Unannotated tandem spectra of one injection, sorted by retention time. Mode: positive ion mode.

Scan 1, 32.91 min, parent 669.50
196.0618 100
197.0791 14
198.0592 4
218.0382 20
225.0880 20
234.0135 29
249.9777 4
251.9801 12
253.9758 5
279.0952 55
280.0992 9
296.0429 5
391.1154 10
402.0980 7
410.0871 5
413.0846 40
414.0844 10
415.0815 10
429.0623 25
445.0315 13
447.0318 25
449.0272 12
481.3920 5
608.1353 7
624.1143 8

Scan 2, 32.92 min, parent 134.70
50.9719 36
55.9337 8
56.9640 6
57.9341 18
58.9875 100
59.9284 4
59.9848 4
61.0102 9
62.0179 8
62.9894 81
63.9950 5
64.9841 5
72.9364 16
73.9736 10
74.9370 7
74.9774 34
75.9791 12
78.0124 12
81.9895 22
82.9909 51
83.9893 4
84.9579 9
85.9627 9
86.9563 9
86.9707 6
90.0054 5
91.0034 6
101.9958 9
102.9680 8
102.9964 5
103.9701 5
103.9943 7
104.9665 6
116.9053 5

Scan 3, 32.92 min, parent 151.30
55.9337 10
56.0485 5
57.9342 100
59.9296 54
61.0099 14
61.9271 20
62.0187 7
62.9891 32
63.9260 4
64.9844 5
71.9289 12
72.9363 73
74.9365 22
76.9336 6
78.0119 13
79.0189 6
84.0456 5
84.9582 5
87.9054 10
88.9103 6
102.9282 10
108.0285 5
116.9070 9
117.9149 6
118.9083 11
119.9144 15
120.9232 23
121.9078 7
122.9172 12
123.9084 8
124.9152 9
130.9499 6
135.0281 7
135.9459 14
137.9412 11
139.9394 18

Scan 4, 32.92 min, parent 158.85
56.0496 7
56.9641 11
57.9343 33
58.0647 14
59.9293 14
61.0097 20
62.0173 8
62.9892 17
63.9975 60
70.0635 4
76.9319 4
78.0104 5
79.0204 100
100.0742 6
102.9129 7
119.9159 26
120.9233 22
121.9095 7
135.9463 16
137.9394 5
146.9408 5

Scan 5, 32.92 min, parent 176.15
56.9420 7
57.9339 17
58.9876 8
59.9288 5
70.0675 10
79.0201 17
85.9672 7
101.0021 100
101.9195 5
101.9971 20
102.9275 6
117.0193 9
119.9144 5
120.9218 12
121.9118 4
132.9391 6
134.9536 19
135.9451 9

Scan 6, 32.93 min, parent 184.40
56.0486 6
57.9336 11
59.9293 5
61.0099 4
62.9895 5
63.9967 6
70.0639 4
79.0198 25
84.9573 8
91.0538 7
100.0721 4
100.9884 9
101.9942 5
102.9119 19
102.9678 13
103.9392 5
104.9079 5
104.9277 12
106.9236 4
108.0271 11
118.9998 17
130.9503 26
135.9470 7
137.9397 5
174.0043 100
175.0088 13
176.0011 6
179.0026 5
181.9516 7

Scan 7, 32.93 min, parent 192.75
56.0487 12
56.9643 7
57.0573 4
61.0094 7
70.0642 24
72.9351 9
79.0200 12
86.0589 4
87.0668 6
100.0747 100
100.9135 9
108.0095 5
114.0901 27
118.9221 13
119.9159 14
120.9238 5
132.9456 4
146.9393 6
152.0344 12
174.0049 10
175.0053 9
176.0019 14
189.9820 35

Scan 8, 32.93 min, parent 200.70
56.0485 9
57.9343 61
59.9289 20
61.0091 5
70.0659 8
72.9354 8
72.9555 5
77.0358 13
79.0203 18
98.9600 4
100.0739 22
100.9885 7
101.0778 15
103.9219 4
105.0309 12
105.8982 16
107.8948 6
114.0870 5
119.9163 42
120.9230 53
121.9109 14
122.9180 21
123.9080 4
125.9833 7
135.9466 100
137.9416 41
148.9297 8
163.9519 41
165.9457 17
197.0625 29
197.0929 4
198.0564 19

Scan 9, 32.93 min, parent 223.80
77.0378 63
79.0197 8
87.9820 8
91.0528 5
100.9893 6
103.0047 84
104.0052 13
105.0028 9
105.0319 88
106.0347 7
116.9658 4
130.9582 5
142.9912 8
146.9940 46
147.9948 10
148.9906 8
164.0588 4
165.0676 98
166.0710 14
181.0618 14
194.0685 10
196.0621 8
197.0939 100
198.0963 15

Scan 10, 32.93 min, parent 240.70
58.0649 100
67.0532 4
79.0541 7
81.0691 28
84.0802 7
84.9588 19
85.9725 5
95.0834 4
123.1144 26
134.9470 7
140.1412 7
148.9609 24
162.9701 9
163.9835 32
164.9847 6
165.9800 4
167.9188 7
174.0050 7
196.0608 21
218.0300 35

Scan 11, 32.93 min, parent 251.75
79.0195 7
100.0744 18
104.9287 5
114.0899 8
119.9158 40
120.9230 14
121.9107 16
122.9177 8
130.9531 8
133.9574 5
134.9458 57
136.9340 14
152.0356 5
152.8936 11
153.8910 27
154.8907 4
155.8907 31
157.8870 16
167.9166 10
168.9138 41
169.9138 8
170.9133 89
172.9104 57
174.0045 35
174.9064 13
175.0036 6
175.9996 5
189.9821 9
196.0617 100
197.0616 6
198.0574 5
218.0294 76
219.0322 15
220.0277 16
234.0065 57
249.9721 4

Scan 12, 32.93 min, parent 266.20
61.0096 7
62.0177 6
79.0201 38
100.0741 16
100.9127 7
101.9483 17
101.9971 9
102.9129 14
104.9278 26
106.9240 11
114.0899 6
115.9357 6
117.0201 27
118.9229 33
118.9442 10
133.9461 37
134.9395 100
135.9453 13
136.9453 85
137.9369 6
138.9303 5
138.9491 22
162.9435 7
165.9576 7
179.9613 9
180.9799 22
182.9416 20
182.9783 5
184.9352 5
195.9472 15
196.0611 83
196.9719 14
218.0292 9
249.9758 23
251.9783 37
253.9728 14

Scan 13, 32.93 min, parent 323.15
100.0737 10
101.9475 4
114.0909 9
119.0482 4
134.9383 7
152.9438 14
154.9389 5
162.9696 10
163.9839 14
170.9149 19
172.9104 14
179.9603 13
196.0612 100
197.0657 6
197.0907 14
218.0294 26
219.0295 5
220.0274 4
221.9344 6
225.0863 11
230.9256 5
234.0079 45
248.9808 6
249.9781 31
251.9796 95
252.9817 7
253.9747 41
255.9724 6
309.2015 4

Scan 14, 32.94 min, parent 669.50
196.0619 100
197.0687 11
198.0590 4
218.0388 21
225.0876 11
234.0142 29
249.9790 4
251.9800 13
253.9747 5
279.0956 30
280.0999 5
296.0433 5
391.1155 13
402.0970 8
410.0869 5
413.0851 39
414.0838 10
415.0818 9
429.0620 27
430.0638 4
445.0321 13
447.0315 26
449.0290 12
481.3931 6
608.1385 7
624.1147 8
637.2957 4

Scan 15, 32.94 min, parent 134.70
50.9720 37
55.9339 7
56.9642 6
57.9339 19
58.9876 100
59.9295 5
61.0100 8
62.0177 8
62.9894 83
63.9948 5
64.9851 7
70.9573 5
72.9364 21
73.9739 9
74.9367 5
74.9774 38
75.9795 13
78.0126 9
81.9890 22
82.9907 48
83.9896 4
84.9581 9
85.9616 11
86.9558 8
86.9694 5
88.9715 5
90.0040 5
91.0043 7
101.9973 10
102.9686 8
102.9970 4
103.9710 6
103.9940 6
104.9654 8
116.9072 6

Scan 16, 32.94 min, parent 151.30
55.9338 12
56.0483 5
57.9347 100
59.9296 50
61.0099 15
61.9274 18
62.0174 7
62.9890 35
63.9257 6
64.9849 6
71.9287 8
72.9367 72
74.9368 23
76.9329 6
78.0118 12
79.0201 6
84.9575 5
87.9034 8
88.9152 6
102.9261 9
105.9002 5
108.0285 5
116.9066 10
118.9066 10
119.9144 15
120.9225 17
121.9104 8
122.9205 17
123.9084 7
124.9151 9
130.9512 8
132.9432 5
135.0291 6
135.9478 9
137.9421 11
139.9400 13

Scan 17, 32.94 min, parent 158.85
56.0482 4
56.9647 10
57.9337 36
58.0646 12
59.9300 14
61.0099 17
62.0177 8
62.9889 14
63.9969 56
76.9331 5
78.0129 6
79.0203 100
100.0755 7
119.9170 29
120.9233 27
121.9110 4
135.9462 21
137.9412 5

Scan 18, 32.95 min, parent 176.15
55.9330 6
56.9402 5
57.9339 23
58.9878 7
59.9304 7
70.0645 8
72.9349 8
79.0201 24
85.9659 4
101.0012 100
101.9196 8
101.9962 12
102.9292 6
117.0200 6
118.9223 4
119.9137 7
120.9218 9
121.9115 6
132.9387 7
134.9526 36
135.9456 8

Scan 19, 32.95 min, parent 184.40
56.0489 6
57.9343 11
59.9292 5
63.9974 5
79.0203 23
84.9578 10
91.0529 5
100.9872 11
101.9945 5
102.9133 17
102.9684 11
103.9392 6
104.9089 6
104.9276 11
108.0276 11
118.9992 12
130.9504 25
135.9463 7
174.0040 100
175.0038 10
176.0007 4
179.0013 7
181.9501 9

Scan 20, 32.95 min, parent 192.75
56.0490 13
56.9647 6
57.0567 5
61.0097 8
70.0646 25
72.9363 9
79.0198 10
84.0790 4
86.0576 5
87.0659 7
100.0745 100
100.9129 10
101.0767 4
108.0092 5
114.0898 29
118.9226 14
119.9162 15
146.9406 4
152.0348 11
174.0043 13
175.0063 12
176.0020 13
189.9814 36

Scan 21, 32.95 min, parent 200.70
56.0486 10
57.9343 72
59.9294 20
61.0092 8
70.0636 8
72.9369 10
72.9573 5
77.0361 5
79.0209 26
97.9655 5
98.9612 5
100.0738 34
100.9896 8
101.0788 20
101.9958 5
105.8990 15
107.8958 8
114.0911 5
117.0194 5
119.9163 54
120.9228 73
121.9105 22
122.9184 30
123.9106 5
124.9148 5
125.9819 9
134.9188 6
135.9466 100
136.9486 5
137.9413 51
139.9380 5
148.9269 8
163.9516 39
165.9471 21
197.0627 28
198.0565 20

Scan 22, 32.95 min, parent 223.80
77.0383 29
79.0207 10
87.9821 8
100.9890 6
103.0048 100
104.0067 15
105.0013 16
105.0317 44
127.9649 5
128.9434 5
130.9590 5
142.9903 8
146.9940 67
147.9966 12
148.9910 9
165.0680 49
166.0695 7
181.0616 6
196.0638 11
197.0930 46
198.0978 5

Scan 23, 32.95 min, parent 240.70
58.0650 100
79.0534 5
81.0688 29
84.0794 8
84.9587 25
85.9718 4
95.0844 6
100.0742 4
123.1154 31
140.1421 7
148.9605 29
149.9607 4
150.9571 5
152.8944 6
162.9710 11
163.9836 37
164.9842 6
165.9818 5
167.9169 5
174.0034 9
196.0600 27
218.0308 35

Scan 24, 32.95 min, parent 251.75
79.0196 6
92.9015 5
100.0743 21
104.9279 6
114.0896 9
119.9147 40
120.9221 15
121.9102 18
122.9181 7
130.9532 7
133.9555 5
134.9460 53
136.9333 12
152.0335 5
152.8942 11
153.8905 35
154.8938 5
155.8904 30
157.8876 17
167.9169 10
168.9143 46
169.9154 7
170.9140 91
172.9103 56
174.0051 34
174.9071 15
176.0007 5
188.0180 5
189.9818 9
196.0605 100
197.0648 8
218.0294 84
219.0314 17
220.0274 17
234.0062 65
249.9695 5

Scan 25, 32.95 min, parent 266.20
61.0099 7
62.0176 7
79.0205 40
100.0740 18
100.9130 7
101.9492 16
101.9967 7
102.9126 12
104.9087 5
104.9285 24
106.9238 9
115.9354 6
117.0196 29
118.9228 29
118.9438 9
133.9456 36
134.9389 100
135.9458 12
136.9347 32
136.9508 54
138.9494 20
151.9402 6
165.9571 6
179.9599 8
180.9812 27
181.9494 7
182.9397 15
184.9380 7
195.9438 16
196.0612 85
196.9751 11
197.0652 5
218.0277 7
249.9767 19
251.9786 34
253.9736 17

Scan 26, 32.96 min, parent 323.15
100.0745 8
101.9485 4
114.0901 7
134.9386 7
152.9442 14
154.9397 4
162.9703 11
163.9830 15
170.9145 18
172.9107 15
179.9607 12
196.0609 100
197.0641 6
198.0574 5
218.0299 23
219.0295 5
220.0252 4
221.9321 5
230.9246 5
234.0072 46
248.9785 5
249.9764 27
251.9795 84
252.9806 6
253.9745 35
254.9795 4
255.9723 7

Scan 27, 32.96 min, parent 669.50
196.0616 100
197.0649 8
198.0577 4
218.0377 19
225.0876 4
234.0140 29
249.9787 5
251.9802 13
253.9750 6
279.0945 7
296.0433 6
391.1161 11
402.0982 8
410.0852 6
413.0839 39
414.0852 10
415.0802 10
429.0613 26
430.0635 4
445.0303 13
447.0316 24
449.0283 12
481.3911 7
608.1371 8
624.1135 8
637.2954 5
665.4106 4

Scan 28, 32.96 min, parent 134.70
50.9720 35
55.9340 7
56.9642 6
57.9340 20
58.9877 100
59.9293 5
61.0101 10
62.0172 9
62.9895 84
63.9925 5
64.9849 5
72.9369 21
73.9739 10
74.9366 6
74.9769 31
75.9799 11
78.0118 10
81.9898 22
82.9908 46
84.9585 10
85.9627 7
86.9565 8
86.9716 4
90.0057 5
91.0033 7
101.9965 11
102.9689 7
102.9978 5
103.9694 5
103.9932 7
104.9664 6
116.9067 5

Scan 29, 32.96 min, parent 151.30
55.9337 15
57.9346 100
59.9292 52
61.0098 12
61.9271 22
62.0167 9
62.9892 40
63.9255 5
64.9848 5
70.9408 5
71.9280 13
72.9367 80
73.9298 5
74.9355 18
76.9310 5
78.0129 11
79.0185 7
84.0421 6
84.9574 5
87.9052 8
102.9130 7
102.9266 7
116.9069 11
118.9071 8
119.9145 12
120.9039 4
120.9226 16
121.9094 6
122.9172 17
123.9080 5
124.9168 9
130.9503 6
135.0272 5
135.9457 13
137.9418 13
139.9384 16

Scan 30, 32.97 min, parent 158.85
56.0491 5
56.9637 14
57.9341 33
58.0641 15
59.9294 20
61.0099 20
62.0181 8
62.9894 18
63.9972 52
76.9311 5
78.0118 4
79.0205 100
81.0152 5
100.0729 6
102.9134 6
105.8977 6
119.9164 38
120.9242 28
121.9120 6
122.9194 5
135.9484 17
137.9415 5
146.9391 5

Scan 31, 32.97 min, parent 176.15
55.9338 5
56.9418 7
57.9341 28
58.9876 7
59.9291 9
61.0097 5
70.0651 9
72.9363 6
79.0198 24
101.0018 100
101.9185 9
101.9978 12
102.9118 4
102.9260 7
117.0214 4
119.9169 6
120.9225 11
121.9113 8
122.9164 5
132.9383 4
134.9528 40
135.9464 10

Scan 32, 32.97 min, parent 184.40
56.0487 5
57.9340 11
59.9301 6
61.0094 4
63.9968 6
70.0645 6
79.0205 24
84.9580 8
91.0543 4
100.0731 5
100.9889 7
101.9981 4
102.9131 14
102.9675 11
103.9400 8
104.9093 6
104.9280 10
108.0268 11
118.9997 13
130.9505 23
134.9386 5
135.9460 7
174.0039 100
175.0068 11
176.0034 6
179.0001 5
181.9503 8

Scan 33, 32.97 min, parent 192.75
56.0490 11
56.9633 7
57.0562 5
61.0095 8
70.0646 23
72.9363 12
79.0199 14
86.0582 5
87.0670 6
100.0745 100
100.9123 10
108.0089 7
114.0903 31
118.9225 17
119.9177 16
120.9250 7
146.9398 6
152.0362 12
174.0052 13
175.0057 16
176.0017 16
189.9809 40

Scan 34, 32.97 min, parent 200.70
56.0497 9
56.9408 4
57.9341 58
59.9295 24
61.0101 7
70.0646 12
72.9357 10
72.9557 6
79.0205 28
100.0752 35
100.9895 7
101.0771 17
101.9966 6
105.9003 20
107.8966 8
114.0888 6
115.0925 4
116.9073 5
119.9160 38
120.9230 61
121.9106 19
122.9201 21
124.9165 4
125.9833 6
134.9168 7
134.9484 4
135.9462 100
137.9424 38
139.9393 5
148.9287 9
150.9259 4
163.9520 49
165.9475 19
191.9364 4
197.0643 25
198.0609 19

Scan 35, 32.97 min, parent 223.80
62.0179 5
77.0380 8
79.0211 10
87.9820 10
100.0742 6
100.9886 7
103.0053 100
104.0059 13
105.0027 17
105.0315 12
127.9653 4
128.9431 6
130.9583 5
142.9874 9
146.9939 66
147.9943 9
148.9904 10
165.0677 16
196.0599 10
197.0926 14

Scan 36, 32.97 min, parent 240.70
58.0651 100
79.0528 4
81.0688 27
84.0794 8
84.9585 22
95.0861 5
100.0745 4
123.1153 28
140.1414 8
148.9607 29
150.9577 4
152.8943 6
162.9703 11
163.9828 36
164.9838 6
165.9813 6
167.9178 7
174.0048 9
196.0603 27
218.0305 43

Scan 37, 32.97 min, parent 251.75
70.0642 4
79.0209 6
100.0749 17
104.9286 5
114.0896 9
119.9158 32
120.9229 16
121.9115 14
122.9182 6
130.9519 7
133.9550 4
134.9462 54
136.9358 13
152.0346 6
152.8942 9
153.8922 30
155.8902 28
157.8873 14
167.9171 10
168.9138 41
169.9140 8
170.9139 89
172.9110 57
174.0059 29
174.9083 15
175.0037 5
176.0017 6
189.9808 9
196.0615 100
197.0627 6
198.0551 4
218.0306 83
219.0316 16
220.0264 17
234.0084 64

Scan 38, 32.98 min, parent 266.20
61.0099 7
62.0177 7
79.0204 38
100.0742 17
100.9142 7
101.9487 17
101.9956 7
102.9133 14
104.9282 26
106.9238 10
114.0881 6
115.9363 6
117.0194 23
118.9226 28
118.9434 10
133.9464 39
134.9393 100
135.9449 12
136.9360 40
136.9524 52
137.9415 8
138.9495 26
162.9444 6
165.9545 8
179.9611 9
180.9805 28
182.9410 16
184.9380 7
191.9402 6
195.9436 11
196.0615 92
196.9744 13
218.0272 8
249.9782 27
251.9787 42
253.9754 14

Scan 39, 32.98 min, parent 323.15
100.0751 9
101.9486 4
114.0899 7
134.9393 8
152.9423 14
154.9394 5
162.9719 12
163.9833 17
170.9158 19
172.9102 17
179.9611 15
196.0620 100
197.0641 8
198.0585 5
218.0298 25
219.0328 4
220.0296 5
221.9356 5
230.9240 5
234.0074 45
241.9932 5
248.9846 5
249.9774 27
251.9798 95
252.9810 6
253.9750 36
255.9723 7
296.0411 5

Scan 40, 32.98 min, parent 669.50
196.0619 100
197.0646 7
218.0382 21
234.0142 31
249.9789 5
251.9803 14
253.9752 6
296.0438 6
391.1157 12
402.0990 7
410.0881 5
413.0849 41
414.0858 11
415.0827 10
429.0624 28
430.0648 4
445.0331 13
447.0329 25
448.0370 4
449.0292 12
481.3912 7
608.1365 7
624.1124 8
637.2965 5

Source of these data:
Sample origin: Brachypodium distachyon
MS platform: TripleTOF 6600
Study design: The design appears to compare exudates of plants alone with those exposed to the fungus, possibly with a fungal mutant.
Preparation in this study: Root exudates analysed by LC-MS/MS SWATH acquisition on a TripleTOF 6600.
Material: root exudate
Method: LC-MS/MS SWATH, TripleTOF 6600
Study: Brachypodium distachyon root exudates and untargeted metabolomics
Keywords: Untargeted metabolomics
Repository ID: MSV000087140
